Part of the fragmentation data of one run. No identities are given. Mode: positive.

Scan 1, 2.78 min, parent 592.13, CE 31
235.17 302
263.16 245
264.09 62
426.05 61
434.79 107
440.22 120
448.59 172
449.25 66
483.85 999
503.88 88
504.87 56
511.45 294
512.59 96
513.40 53
515.73 134
566.79 134
569.51 108
578.15 97

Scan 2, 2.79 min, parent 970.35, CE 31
916.61 197
917.57 167
922.84 152
925.77 276
926.53 118
929.72 425
930.43 121
937.03 180
938.31 122
940.06 209
940.75 309
943.28 132
944.15 999
947.22 250
954.28 211
956.16 145
958.01 137
959.42 279

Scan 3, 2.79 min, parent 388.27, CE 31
371.15 999

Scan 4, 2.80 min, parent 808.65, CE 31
767.82 114
770.24 111
771.95 254
774.84 174
775.78 126
776.76 192
779.21 189
781.22 179
782.15 154
783.75 449
786.66 999
787.45 296
789.40 156
795.01 366
796.05 122
796.90 171
798.07 295
799.60 187

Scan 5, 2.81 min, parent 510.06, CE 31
177.08 231
178.14 35
205.04 211
205.96 29
274.67 21
333.12 135
350.23 24
449.33 62
450.42 46
454.46 999
455.46 38
458.62 499
459.24 287
493.29 49
495.75 28
501.25 111

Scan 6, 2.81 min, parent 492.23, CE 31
156.26 38
165.14 237
242.10 94
259.09 384
260.07 38
276.07 999
277.18 239
432.46 34
439.71 38
440.87 96
445.97 116
449.34 45
450.54 85
455.12 44
465.27 34
474.35 66
482.39 45
483.37 405

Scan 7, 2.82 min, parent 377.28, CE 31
243.10 999
244.13 118
359.15 134
360.24 32

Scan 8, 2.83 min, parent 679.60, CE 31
205.11 58
333.11 61
438.01 50
541.16 35
550.06 167
562.68 60
568.65 182
569.40 45
599.28 178
599.96 116
605.47 999
606.25 279
607.13 49
611.32 170
634.00 79
661.30 48
667.66 224
668.45 86

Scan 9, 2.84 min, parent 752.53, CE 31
331.83 275
616.20 272
622.34 419
670.12 471
679.30 860
696.25 314
697.20 321
698.90 241
707.00 659
718.61 496
720.94 503
723.03 287
733.18 613
734.51 513
735.54 443
736.77 358
739.35 999
742.63 520

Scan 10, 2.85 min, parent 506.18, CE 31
177.06 217
178.25 42
205.02 308
206.11 27
222.17 28
333.06 128
334.00 21
350.27 22
446.37 37
449.33 47
450.91 999
454.80 49
455.43 670
488.53 49
491.99 37
497.61 34

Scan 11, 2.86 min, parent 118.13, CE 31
72.11 999

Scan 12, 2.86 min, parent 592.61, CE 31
217.15 97
245.06 221
416.20 78
483.97 124
526.94 103
528.01 59
531.39 279
545.14 41
546.10 61
553.18 46
554.62 41
559.18 999
559.85 315
563.19 144
564.34 43
579.24 384
583.45 581
584.48 54

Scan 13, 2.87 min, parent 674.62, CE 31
204.98 49
333.09 54
430.56 33
543.06 65
558.00 83
563.93 214
594.63 138
595.34 62
599.85 89
600.93 999
605.39 33
606.64 189
628.87 79
629.77 43
654.15 26
657.36 23
658.82 28
663.02 187

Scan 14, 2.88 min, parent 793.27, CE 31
377.19 303
431.16 126
448.05 106
476.13 167
547.25 112
644.77 999
664.26 102
681.68 202
687.38 156
698.92 84
735.48 94
736.41 126
739.86 758
740.69 91
755.43 674
756.32 243
768.21 129
780.00 89

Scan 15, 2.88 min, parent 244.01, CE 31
198.01 999
199.02 26
226.90 99

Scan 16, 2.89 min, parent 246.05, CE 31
199.22 126
200.01 999
201.01 59
228.98 93

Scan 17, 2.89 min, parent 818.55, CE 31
377.23 82
460.13 101
478.15 86
559.14 217
577.24 138
630.26 83
644.76 433
681.59 125
682.26 94
687.52 125
736.42 121
755.42 476
756.49 80
763.48 116
764.42 117
768.43 999
793.50 575
805.00 119

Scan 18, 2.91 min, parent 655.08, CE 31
201.17 63
377.21 56
478.13 88
483.85 161
511.55 104
559.20 115
567.02 97
577.23 120
595.56 112
611.21 52
614.92 155
623.23 90
627.42 51
630.26 83
631.32 65
638.84 54
644.48 607
645.12 999

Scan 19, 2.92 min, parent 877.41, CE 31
518.07 582
600.12 248
649.56 302
665.63 441
693.40 999
699.06 260
717.31 497
726.12 562
726.80 989
791.79 943
818.53 247
824.57 453
825.37 283
831.11 559
832.77 585
833.58 253
840.80 440
852.41 250

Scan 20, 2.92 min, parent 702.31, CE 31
444.96 38
513.27 44
518.03 104
567.32 46
594.52 37
600.02 78
649.60 83
661.28 48
664.24 43
665.27 999
665.96 299
666.56 279
678.83 50
682.43 168
683.87 117
684.55 45
687.60 68
693.15 82

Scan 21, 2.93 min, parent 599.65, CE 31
217.21 78
245.13 160
359.26 36
416.24 47
493.32 96
528.15 35
534.03 91
538.50 196
546.26 50
562.44 56
563.10 66
564.35 31
565.61 48
568.72 999
571.09 39
579.94 57
586.21 406
590.54 434

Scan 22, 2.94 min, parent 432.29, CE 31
415.24 999

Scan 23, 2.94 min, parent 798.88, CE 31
546.17 140
549.93 172
563.10 186
606.59 163
673.37 177
674.33 236
691.28 221
710.97 166
711.83 248
717.20 404
717.91 273
748.45 146
753.21 257
754.40 418
760.27 244
783.43 161
786.63 312
787.42 999

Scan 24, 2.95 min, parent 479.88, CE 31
245.18 68
259.40 62
268.15 115
281.98 28
323.39 27
328.78 46
332.24 40
337.59 218
338.24 49
346.16 591
346.81 168
416.19 114
422.43 48
426.83 999
450.32 26
454.44 152
458.68 116
469.19 117

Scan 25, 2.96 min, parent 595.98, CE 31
217.10 129
245.16 281
341.19 55
416.19 76
488.76 87
518.31 56
528.23 90
530.35 142
534.34 89
535.01 438
557.71 103
558.50 135
563.67 888
564.28 999
567.04 81
576.03 70
582.65 523
586.92 534

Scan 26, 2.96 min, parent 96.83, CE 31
55.17 682
67.27 47
68.03 28
69.13 820
79.02 999

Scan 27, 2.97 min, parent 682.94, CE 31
235.14 705
263.07 514
449.16 201
493.09 122
563.40 128
568.55 999
569.26 231
578.16 214
605.07 238
605.75 545
606.89 143
611.41 287
612.81 299
617.11 831
641.95 115
648.34 116
660.44 316
673.39 260

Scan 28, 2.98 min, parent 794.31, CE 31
543.03 215
563.17 250
674.26 285
675.20 140
691.26 215
706.71 161
707.35 155
712.63 607
713.51 249
731.81 130
732.61 234
748.45 359
749.78 302
755.80 281
767.44 150
776.45 200
781.88 288
782.77 999

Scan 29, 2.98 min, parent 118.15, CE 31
72.08 999

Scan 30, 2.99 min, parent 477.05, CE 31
217.12 29
245.04 62
259.46 50
268.29 136
282.08 51
290.77 28
323.48 50
328.77 55
332.10 40
337.50 203
338.29 89
346.32 635
416.18 95
423.31 999
449.23 42
450.81 160
455.30 115
466.26 63

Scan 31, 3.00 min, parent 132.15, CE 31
86.18 999

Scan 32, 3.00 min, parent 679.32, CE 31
235.14 651
263.04 477
449.29 156
488.48 208
542.97 186
563.93 999
564.57 265
578.23 186
600.63 292
601.28 301
606.72 291
609.33 326
613.66 524
638.40 273
655.48 305
665.96 200
668.23 168
668.86 243

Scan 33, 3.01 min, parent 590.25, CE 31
217.09 108
245.15 287
416.22 116
480.96 162
524.55 99
528.30 78
529.16 308
544.54 85
546.20 54
556.18 999
556.84 659
561.33 58
563.20 112
567.05 112
568.46 87
576.99 347
580.79 113
581.42 390

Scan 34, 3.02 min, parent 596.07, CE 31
217.13 69
245.05 226
359.16 49
416.22 63
488.64 75
528.00 38
530.47 81
534.94 196
546.22 50
558.09 77
562.80 90
564.04 999
568.63 233
576.21 41
582.46 174
583.19 88
586.19 117
586.97 394

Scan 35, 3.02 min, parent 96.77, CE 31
55.12 336
67.14 39
69.20 763
79.19 999

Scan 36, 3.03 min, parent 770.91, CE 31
452.55 53
600.04 74
608.39 156
609.34 50
631.34 50
649.40 66
650.14 41
693.52 665
694.98 54
699.16 86
716.83 253
717.64 154
720.39 95
724.42 190
726.06 536
726.78 999
746.05 88
755.20 44

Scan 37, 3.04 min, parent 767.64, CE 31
520.97 425
570.42 359
644.66 689
645.36 226
663.49 265
670.02 184
674.19 400
681.50 351
687.41 384
694.49 194
699.00 250
727.72 224
728.45 185
736.53 616
739.68 225
755.21 675
755.95 999
756.90 271

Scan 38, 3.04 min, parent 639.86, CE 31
483.75 302
511.62 542
520.93 649
539.57 264
552.53 226
556.09 267
559.42 342
562.00 334
566.93 289
570.51 999
591.97 359
595.59 515
597.23 171
605.72 237
606.40 173
614.87 576
623.40 227
627.94 408

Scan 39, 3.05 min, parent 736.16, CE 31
377.23 537
431.21 268
448.26 196
459.21 223
476.21 332
493.33 157
547.18 176
563.99 155
568.64 999
605.48 379
660.49 164
679.39 548
682.45 391
683.11 530
711.15 229
717.30 900
718.06 318
723.10 257

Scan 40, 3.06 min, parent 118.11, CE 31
72.13 999

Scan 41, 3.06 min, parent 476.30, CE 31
459.17 999

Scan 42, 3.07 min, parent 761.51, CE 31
478.25 172
559.32 174
560.32 153
568.53 458
569.27 172
577.29 275
605.54 212
611.48 91
630.21 154
648.28 108
679.36 393
706.81 169
710.94 266
711.57 999
717.47 581
748.34 158
749.01 121
749.97 93

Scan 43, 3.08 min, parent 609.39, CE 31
201.10 63
426.62 60
478.10 100
495.57 72
532.19 62
538.36 185
559.40 123
560.29 92
566.17 91
568.68 999
570.61 76
577.18 196
578.36 97
590.45 68
591.83 75
595.16 273
598.41 58
599.51 627

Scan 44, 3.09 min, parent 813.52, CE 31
537.52 63
649.28 51
650.00 43
664.17 47
687.46 50
693.58 468
698.99 63
717.13 314
720.43 103
725.92 116
726.59 999
759.48 45
766.06 69
766.76 158
778.37 180
779.40 58
791.06 300
791.82 193

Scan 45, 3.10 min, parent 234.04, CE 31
217.21 999

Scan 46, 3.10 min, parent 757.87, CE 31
450.01 85
478.15 162
542.28 85
557.79 102
559.12 299
560.23 104
563.89 551
577.20 242
600.76 243
606.42 89
630.31 111
648.30 103
674.68 288
703.48 125
707.79 999
712.73 433
713.55 102
744.13 206

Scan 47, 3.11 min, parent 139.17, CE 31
69.21 21
83.07 111
93.08 47
95.10 52
97.14 20
107.09 72
110.09 89
111.14 537
112.17 56
121.12 999
125.09 30
139.18 541

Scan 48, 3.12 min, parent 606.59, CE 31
478.05 135
492.07 111
506.51 119
532.34 125
534.87 361
558.95 301
560.20 117
562.73 203
563.63 599
564.25 999
566.76 117
577.15 290
578.24 124
590.52 94
591.68 425
594.57 289
595.21 332
595.88 328

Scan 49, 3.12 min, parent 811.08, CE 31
711.66 881
720.44 523
743.54 537
744.60 802
745.34 939
749.77 595
755.61 494
763.89 650
780.37 627
781.33 564
786.18 486
787.70 999
789.64 641
791.98 954
794.46 625
795.68 632
798.15 504
800.39 982

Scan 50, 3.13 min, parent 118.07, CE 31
72.11 999

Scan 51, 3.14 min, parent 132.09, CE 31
86.12 999

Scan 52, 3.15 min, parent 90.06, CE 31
57.26 94
58.13 33
61.32 317
62.14 510
72.04 999
73.19 35
90.11 37

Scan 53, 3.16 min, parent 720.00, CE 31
460.09 133
478.30 372
513.65 689
550.12 208
559.23 350
577.27 341
624.27 376
630.38 190
648.29 183
662.42 485
663.39 129
665.68 151
669.90 999
670.73 242
699.62 213
704.50 159
705.21 302
706.11 311

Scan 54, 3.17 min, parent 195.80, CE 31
151.12 23
163.94 999
177.19 56
178.07 68

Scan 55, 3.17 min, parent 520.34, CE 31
503.15 999

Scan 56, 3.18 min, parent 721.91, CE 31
512.06 250
520.93 516
547.89 157
556.62 329
561.58 306
568.51 276
570.51 934
571.46 165
596.77 161
605.73 674
606.42 169
617.33 430
641.83 408
660.40 492
663.49 446
679.36 999
711.16 414
711.92 249

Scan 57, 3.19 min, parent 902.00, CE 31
605.82 61
663.50 70
717.61 80
739.13 59
754.20 70
763.41 69
798.58 65
813.66 76
822.41 139
843.17 126
852.29 999
853.18 264
855.67 96
873.42 76
877.61 107
878.43 89
887.16 75
888.43 88

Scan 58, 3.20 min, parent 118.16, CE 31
72.12 999

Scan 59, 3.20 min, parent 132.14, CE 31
86.14 999

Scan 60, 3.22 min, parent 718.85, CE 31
511.88 181
520.92 529
561.54 254
563.76 257
570.32 676
570.97 306
600.80 166
605.91 223
606.61 392
609.29 231
613.69 260
638.12 176
638.74 162
655.67 350
663.58 268
674.67 999
706.63 397
707.40 392

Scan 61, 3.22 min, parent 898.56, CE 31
663.34 60
712.70 78
750.01 90
755.72 62
763.45 100
794.13 91
817.78 140
836.12 173
845.27 999
846.13 217
846.82 103
850.87 90
859.49 92
864.25 105
877.56 113
878.41 62
882.89 59
887.04 67

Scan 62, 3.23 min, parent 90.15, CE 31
57.22 45
58.18 59
59.49 23
60.49 45
61.40 239
62.07 618
72.09 999
73.16 38
90.19 24

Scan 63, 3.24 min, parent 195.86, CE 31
151.03 22
163.99 999
167.09 26
177.07 49
178.07 48

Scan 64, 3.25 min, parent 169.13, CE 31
137.03 35
141.16 41
150.09 752
151.11 999

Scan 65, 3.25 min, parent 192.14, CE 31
122.09 39
123.07 487
124.14 52
132.15 50
133.16 78
137.14 444
146.08 61
147.04 96
149.03 37
150.07 999
151.11 147
159.97 64
163.11 92
164.14 69
165.09 118
174.04 80
175.11 51
192.06 370

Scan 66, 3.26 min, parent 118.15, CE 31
72.09 999

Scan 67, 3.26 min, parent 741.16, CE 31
435.22 110
515.26 239
548.22 154
619.06 276
624.04 320
632.78 364
633.51 170
660.53 191
664.60 118
668.62 758
673.39 530
674.05 499
677.32 466
678.27 147
682.54 999
687.37 190
718.04 111
723.06 125

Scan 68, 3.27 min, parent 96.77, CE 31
55.12 609
67.12 66
68.43 192
69.19 709
79.07 999
97.13 82

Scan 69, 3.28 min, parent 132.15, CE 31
86.12 999

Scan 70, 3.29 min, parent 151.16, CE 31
107.16 26
122.23 37
123.12 999
124.09 262

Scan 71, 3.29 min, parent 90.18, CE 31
57.16 22
57.97 25
59.45 24
60.49 52
61.84 853
72.04 999
73.06 41

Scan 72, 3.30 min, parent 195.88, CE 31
163.93 999
177.01 34
178.03 27

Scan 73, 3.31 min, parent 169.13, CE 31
123.18 22
136.96 53
141.15 103
150.15 927
151.10 999
152.13 20

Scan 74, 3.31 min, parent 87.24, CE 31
69.14 999

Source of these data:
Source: Rattus norvegicus
Mass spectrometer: Thermo Q Exactive Orbitrap
Method: positive mode, reversed phase C18-PFP
Material: brain tissue
Run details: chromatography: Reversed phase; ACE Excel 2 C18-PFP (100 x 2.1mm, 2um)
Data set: Cocaine administration and withdrawal
Accession: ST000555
